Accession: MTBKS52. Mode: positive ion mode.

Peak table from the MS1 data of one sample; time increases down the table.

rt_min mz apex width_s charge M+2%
15.26 502.421 1.4e1 4 - -
15.26 471.479 1.3e1 4 - -
15.26 508.744 1.0e1 5 - -
15.27 622.621 5.1e1 9 - -
15.27 558.489 3.5e1 4 - -
15.27 511.492 2.7e1 6 - -
15.27 112.966 1.9e1 6 - -
15.27 167.986 1.5e1 4 - -
15.27 732.717 1.2e1 5 - -
15.28 142.988 5.2e1 9 - -
15.28 165.988 4.4e1 25 - -
15.28 567.557 3.4e1 7 - -
15.28 535.487 2.9e1 7 - -
15.28 500.510 1.9e1 4 - -
15.28 125.972 1.9e1 3 - -
15.28 599.512 1.3e1 5 - -
15.29 629.577 2.2e1 4 - -
15.29 117.956 2.1e1 6 - -
15.29 341.259 1.3e1 6 - -
15.29 696.619 1.1e1 8 - -
15.30 634.610 5.0e1 7 - -
15.30 636.633 4.6e1 5 - -
15.30 581.566 2.8e1 9 - -
15.30 645.613 2.1e1 5 - -
15.31 141.954 4.5e1 3 - -
15.31 539.524 3.8e1 7 - -
15.31 480.450 3.8e1 12 - -
15.31 593.571 3.5e1 7 - -
15.31 577.538 3.5e1 19 - -
15.31 702.661 2.5e1 7 - -
15.31 617.405 1.9e1 7 - -
15.31 478.429 1.5e1 4 - -
15.31 689.671 1.2e1 5 - -
15.31 186.978 6.1e1 12 - -
15.31 560.514 5.3e1 6 - -
15.31 630.598 4.8e1 8 - -
15.31 638.636 4.1e1 6 - -
15.31 561.511 3.5e1 5 - -
15.31 586.518 3.3e1 7 1 -
15.31 113.962 2.6e1 8 - -
15.31 495.469 2.4e1 10 - -
15.31 504.438 2.4e1 5 - -
15.32 145.954 6.5e1 31 - -
15.32 620.610 6.3e1 5 - -
15.32 471.323 3.6e1 5 - -
15.32 544.488 2.8e1 4 - -
15.32 561.121 2.7e1 6 - -
15.32 677.661 1.9e1 3 - -
15.32 469.453 1.4e1 3 - -
15.32 718.678 1.1e1 5 - -
15.33 540.533 6.6e1 9 - -
15.33 520.476 5.9e1 4 - -
15.33 549.514 3.9e1 3 - -
15.33 497.488 2.2e1 5 - -
15.33 114.015 2.2e1 6 - -
15.33 154.966 1.8e1 5 - -
15.33 306.890 1.7e1 4 - -
15.34 560.128 4.1e1 4 - -
15.34 100.955 2.8e1 7 - -
15.35 496.472 6.2e1 8 - -
15.35 157.082 5.5e1 18 - -
15.35 551.516 4.3e1 3 - -
15.35 563.520 3.8e1 6 - -
15.35 609.607 3.4e1 5 - -
15.35 103.955 3.3e1 16 - -
15.35 676.663 2.4e1 3 - -
15.36 684.617 2.5e1 5 - -
15.36 700.647 2.3e1 3 - -
15.36 661.621 1.7e1 2 - -
15.36 726.678 1.5e1 5 - -
15.36 427.297 6.7e1 10 - -
15.36 482.461 4.2e1 8 - -
15.36 507.260 3.9e1 11 - -
15.36 143.067 3.0e1 8 - -
15.36 101.963 2.0e1 8 - -
15.36 156.985 1.9e1 8 - -
15.36 109.515 1.2e1 5 - -
15.37 664.649 3.0e1 4 - -
15.37 584.594 2.6e1 2 - -
15.37 494.800 2.0e1 8 - -
15.37 406.318 1.3e1 4 - -
15.38 512.507 6.2e1 24 - -
15.38 634.610 5.6e1 3 - -
15.38 484.483 4.2e1 7 - -
15.38 558.498 4.2e1 9 - -
15.38 650.643 4.1e1 5 - -
15.38 607.606 3.3e1 4 - -
15.38 595.589 3.2e1 13 - -
15.38 637.639 2.3e1 8 - -
15.38 597.610 2.2e1 7 - -
15.38 125.973 1.3e1 9 - -
15.39 662.642 3.9e1 23 - -
15.39 167.983 1.4e1 3 - -
15.40 630.583 4.7e1 7 - -
15.40 572.510 3.6e1 5 - -
15.40 519.461 1.9e1 6 - -
15.40 643.592 1.8e1 4 - -
15.41 618.585 5.8e1 24 - -
15.41 105.953 1.5e1 10 - -
15.42 508.476 6.6e1 6 - -
